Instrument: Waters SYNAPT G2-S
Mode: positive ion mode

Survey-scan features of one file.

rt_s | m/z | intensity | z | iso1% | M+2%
95 | 822.785 | 2.2e3 | - | - | -
95 | 738.268 | 1.9e3 | - | - | -
95 | 796.768 | 1.8e3 | 1 | 51 | -
95 | 669.644 | 1.7e3 | - | - | -
95 | 850.821 | 1.5e3 | 1 | 64 | -
95 | 782.751 | 1.5e3 | - | - | -
95 | 848.804 | 1.3e3 | 1 | 58 | -
95 | 522.610 | 1.2e3 | - | - | -
95 | 804.687 | 1.1e3 | - | - | -
95 | 549.507 | 1.0e3 | - | - | -
95 | 852.831 | 9.7e2 | - | - | -
95 | 768.741 | 9.0e2 | - | - | -
95 | 371.231 | 8.7e2 | - | - | -
95 | 910.302 | 8.4e2 | - | - | -
95 | 867.722 | 8.4e2 | - | - | -
95 | 821.772 | 8.3e2 | - | - | -
95 | 608.402 | 8.3e2 | - | - | -
95 | 614.619 | 7.0e2 | - | - | -
95 | 829.760 | 7.0e2 | - | - | -
95 | 862.820 | 6.8e2 | - | - | -
95 | 878.847 | 6.5e2 | - | - | -
95 | 827.744 | 6.0e2 | - | - | -
98 | 869.732 | 1.9e3 | 1 | 62 | -
98 | 897.766 | 1.4e3 | 1 | 54 | -
98 | 824.798 | 1.3e3 | 1 | 55 | -
98 | 577.535 | 1.3e3 | 1 | 51 | -
98 | 638.628 | 1.0e3 | - | - | -
98 | 476.315 | 8.3e2 | - | - | -
98 | 858.722 | 8.0e2 | - | - | -
98 | 1132.377 | 8.0e2 | - | - | -
98 | 72.074 | 6.9e2 | - | - | -
98 | 241.269 | 6.4e2 | - | - | -
98 | 874.819 | 5.7e2 | - | - | -
100 | 640.607 | 1.9e3 | - | - | -
100 | 871.748 | 1.7e3 | 1 | 66 | -
100 | 855.720 | 1.5e3 | - | - | -
100 | 697.678 | 1.5e3 | - | - | -
100 | 824.804 | 1.3e3 | 1 | 56 | -
100 | 850.814 | 1.3e3 | 1 | 73 | -
100 | 883.752 | 9.7e2 | 1 | 52 | -
100 | 864.834 | 7.0e2 | - | - | -
100 | 523.614 | 6.9e2 | - | - | -
100 | 802.672 | 6.4e2 | - | - | -
102 | 1130.371 | 2.4e3 | - | - | -
102 | 857.732 | 1.6e3 | 1 | 51 | -
102 | 161.159 | 1.2e3 | - | - | -
102 | 733.563 | 1.1e3 | - | - | -
102 | 838.821 | 9.1e2 | - | - | -
102 | 923.782 | 7.6e2 | - | - | -
102 | 860.763 | 7.1e2 | - | - | -
102 | 432.286 | 7.1e2 | - | - | -
102 | 313.274 | 6.7e2 | - | - | -
102 | 1058.331 | 6.6e2 | - | - | -
104 | 551.646 | 3.4e3 | 1 | 30 | -
104 | 810.774 | 8.0e2 | - | - | -
104 | 162.106 | 7.6e2 | - | - | -
104 | 565.536 | 7.4e2 | - | - | -
104 | 666.661 | 6.5e2 | - | - | -
104 | 899.772 | 6.0e2 | - | - | -
104 | 369.357 | 5.9e2 | - | - | -
106 | 150.107 | 1.2e3 | - | - | -
106 | 381.083 | 1.2e3 | - | - | -
106 | 283.174 | 8.4e2 | - | - | -
106 | 859.762 | 7.2e2 | - | - | -
106 | 212.235 | 7.0e2 | - | - | -
106 | 564.375 | 6.7e2 | - | - | -
106 | 453.219 | 5.9e2 | - | - | -
109 | 365.109 | 1.5e3 | - | - | -
109 | 1057.336 | 1.1e3 | - | - | -
109 | 133.080 | 9.8e2 | - | - | -
109 | 816.689 | 9.2e2 | - | - | -
109 | 520.343 | 8.0e2 | - | - | -
109 | 104.100 | 7.0e2 | - | - | -
109 | 847.736 | 6.3e2 | - | - | -
111 | 550.643 | 7.0e3 | - | - | -
111 | 515.545 | 1.6e3 | - | - | -
111 | 164.123 | 1.6e3 | - | - | -
111 | 365.162 | 8.4e2 | - | - | -
113 | 268.263 | 1.1e3 | - | - | -
113 | 817.684 | 9.5e2 | - | - | -
113 | 856.719 | 6.3e2 | - | - | -
113 | 457.281 | 5.8e2 | - | - | -
115 | 901.800 | 1.0e3 | - | - | -
115 | 783.754 | 1.0e3 | - | - | -
115 | 116.100 | 9.0e2 | - | - | -
115 | 381.254 | 8.8e2 | - | - | -
115 | 343.298 | 8.5e2 | - | - | -
115 | 324.327 | 6.0e2 | - | - | -
117 | 833.720 | 6.0e2 | - | - | -
119 | 362.370 | 8.7e2 | - | - | -
119 | 279.093 | 7.7e2 | - | - | -
119 | 399.364 | 5.7e2 | - | - | -
123 | 831.732 | 1.0e3 | - | - | -
123 | 669.648 | 1.0e3 | - | - | -
123 | 403.116 | 8.7e2 | - | - | -
123 | 694.203 | 7.9e2 | - | - | -
123 | 409.287 | 6.2e2 | - | - | -
125 | 842.700 | 8.6e2 | - | - | -
125 | 825.808 | 7.5e2 | - | - | -
125 | 387.141 | 6.6e2 | - | - | -
125 | 151.081 | 5.8e2 | - | - | -
127 | 687.232 | 8.3e2 | - | - | -
127 | 858.732 | 8.1e2 | - | - | -
127 | 327.202 | 7.2e2 | - | - | -
127 | 565.368 | 6.0e2 | - | - | -
127 | 678.496 | 5.6e2 | - | - | -
127 | 296.294 | 5.6e2 | - | - | -
129 | 693.208 | 1.5e3 | - | - | -
129 | 355.073 | 1.4e3 | - | - | -
129 | 803.688 | 1.3e3 | - | - | -
129 | 897.774 | 9.6e2 | 1 | 81 | -
129 | 429.096 | 8.6e2 | - | - | -
129 | 637.486 | 8.3e2 | - | - | -
129 | 876.838 | 6.5e2 | - | - | -
129 | 341.020 | 6.3e2 | - | - | -
129 | 193.129 | 6.0e2 | - | - | -
129 | 509.466 | 5.9e2 | - | - | -
131 | 197.124 | 1.4e3 | - | - | -
131 | 225.156 | 1.3e3 | - | - | -
131 | 1130.389 | 8.2e2 | - | - | -
131 | 430.251 | 6.2e2 | - | - | -
131 | 847.730 | 5.7e2 | - | - | -
134 | 681.515 | 8.9e2 | - | - | -
134 | 815.675 | 8.2e2 | - | - | -
134 | 696.681 | 8.1e2 | - | - | -
134 | 527.414 | 7.1e2 | - | - | -
134 | 124.958 | 7.0e2 | - | - | -
134 | 923.784 | 6.3e2 | - | - | -
136 | 371.332 | 7.7e2 | - | - | -
136 | 59.053 | 7.1e2 | - | - | -
136 | 537.176 | 6.2e2 | - | - | -
136 | 139.045 | 6.0e2 | - | - | -
138 | 752.263 | 4.6e3 | 1 | 19 | -
138 | 789.651 | 8.7e2 | - | - | -
138 | 1128.387 | 7.0e2 | - | - | -
138 | 721.528 | 6.4e2 | - | - | -
138 | 165.097 | 5.9e2 | - | - | -
138 | 652.432 | 5.8e2 | - | - | -
140 | 211.140 | 2.0e3 | - | - | -
140 | 659.500 | 1.0e3 | 2 | 73 | -
140 | 911.297 | 7.3e2 | - | - | -
140 | 615.975 | 5.7e2 | - | - | -
142 | 121.033 | 9.9e2 | - | - | -
142 | 309.041 | 9.5e2 | - | - | -
142 | 694.206 | 9.4e2 | - | - | -
142 | 593.462 | 7.6e2 | 2 | 50 | -
142 | 789.674 | 6.7e2 | - | - | -
144 | 429.247 | 2.3e3 | - | - | -
144 | 284.331 | 2.1e3 | - | - | -
144 | 413.271 | 9.2e2 | - | - | -
144 | 571.947 | 7.6e2 | - | - | -
144 | 283.263 | 7.3e2 | - | - | -
144 | 372.351 | 5.9e2 | - | - | -
147 | 703.534 | 8.0e2 | - | - | -
147 | 615.474 | 7.6e2 | - | - | -
147 | 330.338 | 7.0e2 | - | - | -
149 | 731.162 | 2.5e3 | - | - | -
149 | 338.344 | 2.0e3 | 1 | 24 | -
149 | 402.363 | 1.7e3 | 1 | 32 | -
149 | 753.265 | 1.3e3 | - | - | -
149 | 149.017 | 1.2e3 | - | - | -
149 | 431.399 | 8.8e2 | - | - | -
149 | 895.754 | 7.2e2 | - | - | -
149 | 1057.331 | 7.1e2 | - | - | -
149 | 402.400 | 7.1e2 | - | - | -
149 | 733.163 | 5.7e2 | - | - | -
151 | 836.278 | 9.2e2 | - | - | -
151 | 169.092 | 8.2e2 | - | - | -
151 | 409.190 | 6.5e2 | - | - | -
151 | 571.445 | 6.1e2 | - | - | -
151 | 861.752 | 5.6e2 | - | - | -
153 | 796.773 | 1.2e3 | - | - | -
153 | 682.016 | 7.9e2 | - | - | -
153 | 311.296 | 7.5e2 | - | - | -
153 | 432.287 | 6.8e2 | - | - | -
153 | 388.398 | 6.5e2 | - | - | -
153 | 859.759 | 6.0e2 | - | - | -
153 | 277.103 | 6.0e2 | - | - | -
153 | 112.889 | 5.8e2 | - | - | -
153 | 669.652 | 5.6e2 | - | - | -
155 | 915.817 | 6.5e2 | - | - | -
157 | 751.260 | 9.4e3 | - | - | -
157 | 846.727 | 1.2e3 | - | - | -
157 | 687.231 | 1.1e3 | - | - | -
157 | 725.544 | 7.3e2 | - | - | -
157 | 640.601 | 6.3e2 | - | - | -
157 | 321.132 | 5.7e2 | - | - | -
163 | 1129.379 | 1.4e3 | - | - | -
165 | 1058.327 | 5.6e2 | - | - | -
167 | 268.298 | 1.0e3 | - | - | -
169 | 811.801 | 6.4e2 | - | - | -
169 | 354.288 | 6.4e2 | - | - | -
171 | 183.108 | 1.4e3 | - | - | -
171 | 873.752 | 1.2e3 | - | - | -
171 | 847.730 | 7.7e2 | - | - | -
171 | 151.081 | 7.6e2 | - | - | -
174 | 240.266 | 4.5e3 | - | - | -
174 | 818.690 | 9.9e2 | - | - | -
174 | 822.778 | 6.7e2 | - | - | -
174 | 613.199 | 6.5e2 | - | - | -
